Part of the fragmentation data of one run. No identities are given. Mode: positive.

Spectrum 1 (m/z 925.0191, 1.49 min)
923.010 / 30 | 922.009 / 100 | 677.977 / 4

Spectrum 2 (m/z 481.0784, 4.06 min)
481.080 / 100 | 448.085 / 5 | 447.092 / 7 |
435.101 / 3 | 394.007 / 2 | 346.082 / 4 |
346.053 / 4 | 345.083 / 11 | 343.038 / 4 |
332.071 / 3 | 331.071 / 12 | 330.070 / 40 |
330.016 / 2 | 329.064 / 2

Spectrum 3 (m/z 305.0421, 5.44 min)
305.042 / 47 | 281.039 / 100 | 252.996 / 25 |
223.037 / 22 | 222.039 / 67 | 220.012 / 17 |
219.003 / 62 | 195.005 / 80 | 191.037 / 32 |
187.018 / 52 | 178.042 / 30 | 168.988 / 25 |
168.014 / 73 | 161.015 / 70 | 150.988 / 44 |
137.005 / 56 | 120.043 / 80 | 101.041 / 36

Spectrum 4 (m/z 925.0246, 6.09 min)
925.024 / 5 | 923.015 / 32 | 922.010 / 100 |
789.982 / 6 | 678.970 / 4 | 677.976 / 6 |
565.964 / 6

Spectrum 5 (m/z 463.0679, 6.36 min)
463.069 / 100 | 429.084 / 4 | 327.075 / 3 |
314.043 / 3 | 312.059 / 17

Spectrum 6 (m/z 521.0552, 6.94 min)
521.054 / 100 | 507.484 / 6 | 498.985 / 9 |
487.071 / 7 | 386.069 / 9 | 384.986 / 9 |
370.044 / 14

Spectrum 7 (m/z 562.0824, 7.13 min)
562.083 / 51 | 529.072 / 10 | 444.074 / 19 |
443.071 / 14 | 442.069 / 100 | 441.945 / 6 |
386.038 / 10 | 373.035 / 20 | 372.025 / 12 |
368.087 / 14 | 323.037 / 17 | 315.038 / 8 |
314.041 / 26 | 267.009 / 6 | 249.047 / 6 |
191.037 / 7 | 129.037 / 38 | 101.043 / 8

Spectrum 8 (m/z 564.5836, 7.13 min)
564.585 / 18 | 563.078 / 71 | 562.584 / 61 |
562.081 / 92 | 445.080 / 15 | 443.074 / 25 |
442.071 / 100 | 396.089 / 13 | 373.034 / 25 |
372.031 / 17 | 368.088 / 28 | 314.037 / 20 |
306.061 / 17 | 291.056 / 18 | 219.001 / 13 |
191.040 / 15 | 137.005 / 29 | 129.037 / 58

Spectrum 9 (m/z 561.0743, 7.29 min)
561.071 / 100 | 529.072 / 23 | 444.065 / 21 |
443.075 / 16 | 442.069 / 70 | 441.057 / 31 |
440.053 / 86 | 372.026 / 19 | 371.018 / 15 |
370.013 / 14 | 366.073 / 23 | 323.031 / 21 |
314.040 / 40 | 312.025 / 32 | 161.014 / 38 |
137.002 / 21 | 129.037 / 84 | 101.045 / 21

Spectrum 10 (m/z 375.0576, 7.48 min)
375.056 / 23 | 372.029 / 13 | 316.037 / 12 |
315.043 / 17 | 314.041 / 100 | 282.041 / 11 |
281.040 / 36 | 222.040 / 47 | 219.004 / 20 |
195.004 / 23 | 191.040 / 11 | 187.019 / 19 |
178.043 / 9 | 161.016 / 24 | 137.005 / 20 |
129.037 / 23 | 120.045 / 20 | 101.042 / 9

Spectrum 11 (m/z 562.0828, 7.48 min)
562.083 / 100 | 529.068 / 7 | 444.068 / 11 |
443.073 / 21 | 442.070 / 62 | 386.045 / 5 |
373.036 / 15 | 372.030 / 15 | 368.087 / 5 |
323.032 / 10 | 316.041 / 5 | 314.041 / 26 |
307.057 / 4 | 306.072 / 8 | 161.016 / 15 |
137.005 / 13 | 129.036 / 28 | 101.041 / 4

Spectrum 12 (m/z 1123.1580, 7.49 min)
1123.159 / 26 | 885.093 / 5 | 636.102 / 6 |
597.056 / 8 | 595.058 / 7 | 562.598 / 6 |
529.112 / 5 | 460.077 / 6 | 446.075 / 5 |
445.034 / 5 | 444.070 / 13 | 443.071 / 23 |
442.345 / 7 | 442.070 / 100 | 414.074 / 6 |
368.080 / 5 | 162.020 / 7 | 129.043 / 6

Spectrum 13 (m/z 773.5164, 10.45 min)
773.514 / 100 | 518.283 / 9 | 517.276 / 24 |
498.310 / 10 | 497.307 / 44 | 475.314 / 6 |
446.118 / 5 | 445.119 / 10 | 372.101 / 6 |
371.102 / 8 | 359.033 / 5 | 355.069 / 10 |
341.015 / 6 | 314.277 / 8 | 313.274 / 8 |
299.060 / 7 | 241.201 / 5 | 223.061 / 10

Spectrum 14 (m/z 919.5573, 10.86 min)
919.555 / 47 | 917.550 / 45 | 790.002 / 58 |
777.154 / 59 | 677.971 / 59 | 642.287 / 42 |
641.256 / 62 | 639.271 / 67 | 623.246 / 58 |
582.240 / 100 | 581.234 / 72 | 567.218 / 58 |
453.957 / 67 | 303.135 / 59

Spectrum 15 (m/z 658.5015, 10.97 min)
658.500 / 73 | 601.442 / 19 | 546.371 / 38 |
489.317 / 26 | 468.337 / 16 | 467.339 / 25 |
434.250 / 20 | 355.203 / 22 | 265.059 / 17 |
243.088 / 29 | 226.075 / 21 | 225.076 / 100 |
207.066 / 44 | 189.053 / 22 | 179.069 / 56 |
161.059 / 16 | 151.072 / 18 | 133.068 / 20

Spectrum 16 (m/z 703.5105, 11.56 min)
703.513 / 100 | 593.385 / 7 | 592.392 / 12 |
591.383 / 22 | 480.264 / 14 | 479.264 / 18 |
350.159 / 4 | 349.126 / 8

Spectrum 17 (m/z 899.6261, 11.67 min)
886.548 / 12 | 885.546 / 36 | 799.575 / 8 |
626.270 / 28 | 625.265 / 100 | 625.173 / 10 |
624.260 / 15 | 608.263 / 8 | 607.261 / 24 |
581.271 / 14 | 566.172 / 8 | 565.246 / 33 |
549.366 / 8 | 538.254 / 40 | 537.247 / 28 |
521.248 / 15 | 505.339 / 13 | 503.244 / 10

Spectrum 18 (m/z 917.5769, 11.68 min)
917.577 / 100 | 885.546 / 20 | 640.287 / 38 |
639.282 / 50 | 608.255 / 16 | 607.253 / 72 |
606.249 / 13 | 581.268 / 14 | 580.265 / 48 |
579.262 / 71 | 566.246 / 36 | 565.244 / 44 |
552.272 / 32 | 521.255 / 21 | 520.238 / 13 |
504.245 / 14 | 503.245 / 18 | 480.250 / 17

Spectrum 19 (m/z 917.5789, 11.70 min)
917.577 / 100 | 885.553 / 25 | 799.554 / 16 |
640.287 / 33 | 639.279 / 64 | 608.254 / 20 |
607.253 / 47 | 606.247 / 20 | 581.265 / 12 |
580.263 / 48 | 579.259 / 86 | 565.244 / 55 |
552.271 / 32 | 521.254 / 18 | 504.251 / 14 |
503.239 / 21 | 480.245 / 12 | 465.227 / 15

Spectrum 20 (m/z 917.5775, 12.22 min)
917.575 / 50 | 832.570 / 5 | 831.574 / 8 |
830.569 / 10 | 641.276 / 6 | 640.286 / 13 |
639.283 / 24 | 608.253 / 7 | 607.250 / 6 |
606.236 / 6 | 580.259 / 13 | 579.262 / 11 |
553.273 / 28 | 552.270 / 100 | 551.264 / 100 |
547.233 / 6 | 503.244 / 5 | 493.259 / 6

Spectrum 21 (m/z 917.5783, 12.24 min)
917.575 / 57 | 885.549 / 6 | 830.566 / 11 |
641.294 / 10 | 640.285 / 20 | 639.281 / 13 |
638.298 / 7 | 607.250 / 16 | 606.241 / 8 |
580.260 / 12 | 579.257 / 19 | 563.228 / 7 |
553.273 / 17 | 552.268 / 61 | 551.262 / 100 |
547.230 / 7 | 478.244 / 6 | 373.218 / 8

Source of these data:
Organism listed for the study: Alcyonacea
Acquired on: maXis 4G
Preparation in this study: Extracts analysed on a maXis 4G Q-TOF mass spectrometer.
Sample: method: maXis 4G, LC-MS/MS
Data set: SIO coral
Keywords: coral
